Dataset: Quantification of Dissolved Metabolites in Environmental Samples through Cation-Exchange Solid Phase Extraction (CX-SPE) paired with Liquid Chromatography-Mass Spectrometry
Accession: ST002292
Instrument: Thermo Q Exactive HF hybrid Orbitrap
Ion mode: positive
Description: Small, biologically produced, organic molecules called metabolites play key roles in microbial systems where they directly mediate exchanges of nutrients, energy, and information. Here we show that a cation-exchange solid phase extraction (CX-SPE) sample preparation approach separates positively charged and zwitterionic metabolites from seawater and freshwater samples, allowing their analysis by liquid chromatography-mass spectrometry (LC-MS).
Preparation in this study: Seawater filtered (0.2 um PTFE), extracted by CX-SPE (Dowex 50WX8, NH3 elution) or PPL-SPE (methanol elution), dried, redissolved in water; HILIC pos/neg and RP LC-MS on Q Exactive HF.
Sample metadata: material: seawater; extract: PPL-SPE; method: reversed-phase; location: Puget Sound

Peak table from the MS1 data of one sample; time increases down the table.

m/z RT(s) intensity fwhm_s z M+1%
245.139 354 8.5e4 3 - -
124.041 354 1.1e5 5 - -
186.222 354 1.7e5 5 - -
218.157 355 1.2e5 78 - -
410.218 355 8.0e4 33 - -
154.070 355 2.9e5 6 2 17
232.191 356 1.9e5 6 - -
174.584 356 1.6e5 6 - -
145.065 356 1.0e5 3 - -
165.578 356 8.8e4 4 - -
266.107 356 1.7e5 5 - -
204.160 356 1.4e5 3 - -
407.171 356 8.5e4 87 - -
258.170 357 2.0e5 4 - -
381.191 357 8.3e4 76 - -
286.202 358 3.3e5 3 1 18
442.260 358 2.6e5 3 1 26
241.144 358 2.4e5 3 1 19
153.128 358 2.4e5 3 - -
223.133 358 1.3e5 5 - -
205.123 358 7.8e4 5 - -
135.117 358 1.1e5 4 - -
225.183 358 9.6e4 3 - -
347.149 358 6.5e4 109 - -
227.128 358 9.4e4 3 - -
262.165 358 8.7e4 4 - -
304.212 358 7.1e4 9 - -
188.564 359 3.9e5 2 - -
191.107 359 8.9e4 4 - -
346.223 359 1.4e5 8 - -
220.134 360 1.3e5 3 - -
318.192 360 1.2e5 6 - -
344.244 360 7.0e4 5 - -
207.102 360 7.2e4 4 - -
498.402 360 1.4e5 3 - -
227.176 361 1.2e5 3 - -
470.371 361 8.1e4 3 - -
360.239 361 8.1e4 10 - -
421.186 361 7.2e4 76 - -
475.327 361 1.9e5 3 1 30
379.176 361 9.5e4 102 - -
274.202 361 9.9e4 3 - -
277.108 361 9.7e4 3 - -
207.096 361 7.5e4 4 - -
193.123 362 9.4e4 4 - -
211.133 362 2.6e5 4 - -
225.112 362 1.3e5 3 - -
384.296 363 3.5e5 5 1 25
175.076 363 1.1e5 4 - -
367.270 363 1.9e5 6 1 19
389.252 364 2.9e5 6 1 22
279.160 364 7.0e4 75 - -
260.186 365 4.1e5 3 1 15
188.564 365 4.0e5 7 - -
237.110 365 2.0e5 2 - -
232.155 365 1.6e5 4 - -
179.107 365 1.2e5 4 - -
307.133 365 9.6e4 3 - -
151.112 365 2.8e5 3 - -
197.117 365 1.2e5 4 - -
105.070 365 1.1e5 4 - -
232.191 366 4.0e5 3 1 17
133.101 366 3.7e5 3 - -
174.584 366 2.6e5 4 2 20
266.107 366 2.5e5 3 - -
204.160 366 2.3e5 3 - -
121.102 366 2.2e5 5 - -
141.128 366 2.1e5 3 - -
165.578 366 1.0e5 3 - -
107.086 366 9.4e4 6 - -
145.065 366 1.3e5 3 - -
124.041 366 1.3e5 30 - -
409.186 366 7.4e4 95 - -
288.217 368 1.5e5 5 - -
315.159 368 8.1e4 3 - -
188.564 369 3.6e5 2 - -
210.128 370 9.9e4 3 - -
156.991 370 1.4e5 227 - -
227.164 371 9.7e4 5 - -
163.039 371 9.6e4 4 - -
294.160 371 7.9e4 4 - -
201.150 371 6.6e4 27 - -
188.564 372 3.9e5 3 - -
195.138 372 2.4e5 8 1 14
216.096 372 1.4e5 34 - -
230.175 372 1.3e5 6 - -
258.207 372 1.2e5 7 - -
199.133 373 7.7e4 4 - -
221.118 373 1.8e5 3 - -
233.202 373 1.2e5 30 - -
209.154 373 1.2e5 6 - -
272.222 373 9.5e4 3 - -
244.191 373 7.5e4 4 - -
155.991 375 6.5e4 248 - -
253.141 376 8.1e4 3 - -
176.083 376 7.2e4 3 - -
188.564 377 4.0e5 5 - -
139.112 377 1.3e5 8 - -
282.102 377 7.8e4 3 - -
178.100 378 2.9e5 3 - -
